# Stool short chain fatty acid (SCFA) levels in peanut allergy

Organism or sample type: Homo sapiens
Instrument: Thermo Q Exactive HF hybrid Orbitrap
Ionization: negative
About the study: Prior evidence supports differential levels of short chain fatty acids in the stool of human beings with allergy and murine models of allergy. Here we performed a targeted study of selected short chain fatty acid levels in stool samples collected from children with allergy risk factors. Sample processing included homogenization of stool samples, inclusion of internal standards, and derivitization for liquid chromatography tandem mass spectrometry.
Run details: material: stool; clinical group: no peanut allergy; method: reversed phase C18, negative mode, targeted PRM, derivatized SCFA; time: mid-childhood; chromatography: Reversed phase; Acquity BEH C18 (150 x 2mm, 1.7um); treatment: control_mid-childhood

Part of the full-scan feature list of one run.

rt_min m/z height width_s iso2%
4.98 174.8279 7.1e3 3 -
4.98 186.8920 7.0e3 5 -
4.98 294.9858 6.7e3 17 -
4.98 221.0038 6.2e3 11 -
4.98 174.9139 9.6e3 14 -
4.98 266.8507 6.6e3 3 -
4.98 319.8875 6.4e3 10 -
4.98 377.8576 6.2e3 3 -
4.98 166.8937 8.3e3 20 -
4.98 240.9026 7.7e3 26 -
4.99 346.1237 1.6e4 6 -
4.99 194.9053 7.6e3 10 -
4.99 208.0723 7.4e3 11 -
4.99 253.8192 6.5e3 2 -
4.99 357.1206 7.8e3 8 -
5.00 187.0382 6.4e3 4 -
5.00 323.9006 6.3e3 13 -
5.00 218.9882 6.4e3 6 -
5.01 174.8280 6.8e3 3 -
5.01 320.8643 6.6e3 11 -
5.01 353.8570 1.0e4 9 -
5.01 315.0737 8.6e3 14 -
5.01 343.1048 7.5e3 4 -
5.01 242.8870 7.0e3 6 -
5.01 222.8989 6.0e3 5 -
5.01 220.8488 5.9e3 2 -
5.02 369.9056 9.8e3 18 -
5.02 151.0391 8.7e3 10 -
5.02 354.8580 6.7e3 6 -
5.02 206.0567 6.4e3 3 -
5.02 185.0271 6.4e3 10 -
5.02 154.0136 6.3e3 4 -
5.02 214.0482 7.0e3 18 -
5.02 161.0447 6.2e3 4 -
5.02 370.8866 6.0e3 3 -
5.02 287.0885 7.2e3 5 -
5.03 248.9186 6.2e3 7 -
5.03 360.1051 2.4e4 5 -
5.03 229.1443 1.1e4 3 -
5.03 191.0177 9.5e3 29 -
5.03 259.9337 7.4e3 5 -
5.04 154.8975 6.5e3 11 -
5.04 175.8865 9.0e3 36 -
5.04 359.8712 7.0e3 26 -
5.04 277.9367 5.9e3 5 -
5.05 289.0944 2.7e4 4 -
5.05 292.0689 1.5e4 3 -
5.05 227.9011 6.2e3 5 -
5.05 407.1210 6.5e3 2 -
5.05 174.8280 6.3e3 2 -
5.05 205.8921 6.1e3 5 -
5.06 338.0745 1.7e4 3 -
5.06 236.9119 6.8e3 8 -
5.07 334.1159 1.1e4 4 -
5.07 355.8935 7.1e3 6 -
5.07 225.0616 6.2e3 7 -
5.07 446.9061 8.3e3 21 -
5.07 174.8278 5.9e3 3 -
5.07 353.8561 8.0e3 2 -
5.07 194.0565 6.3e3 7 -
5.08 168.9802 6.6e3 6 -
5.08 202.9179 6.5e3 3 -
5.09 301.9342 7.7e3 11 -
5.09 199.8505 6.2e3 3 -
5.09 452.9232 6.0e3 8 -
5.09 236.9440 5.9e3 2 -
5.09 175.9679 6.1e3 4 -
5.10 252.9951 6.4e3 7 -
5.10 222.8988 6.0e3 4 -
5.10 411.8549 6.4e3 3 -
5.10 249.9637 6.2e3 12 -
5.11 322.1521 1.1e4 8 -
5.11 150.9978 6.5e3 4 -
5.11 195.9270 6.3e3 3 -
5.11 242.0797 6.2e3 5 -
5.11 203.0132 6.0e3 3 -
5.11 191.9302 6.8e3 5 -
5.11 299.8276 6.4e3 7 -
5.11 374.9067 5.8e3 2 -
5.11 308.1365 1.1e4 2 -
5.11 369.8611 6.8e3 2 -
5.11 257.8566 6.6e3 7 -
5.12 207.8776 1.4e4 10 -
5.12 174.9145 9.3e3 7 -
5.12 323.0997 1.6e4 3 -
5.12 161.9127 6.5e3 23 -
5.12 318.8749 6.4e3 5 -
5.13 276.9916 6.5e3 5 -
5.13 264.9092 6.4e3 3 -
5.13 429.8597 7.7e3 3 -
5.13 253.8192 6.8e3 5 -
5.13 261.8133 5.9e3 6 -
5.14 198.9220 1.1e4 20 -
5.14 323.9006 6.6e3 1 -
5.14 161.0447 6.2e3 2 -
5.14 202.9968 7.2e3 5 -
5.15 242.8743 7.9e3 12 -
5.15 353.8565 8.5e3 6 -
5.15 276.8794 8.1e3 10 -
5.15 191.9305 7.0e3 5 -
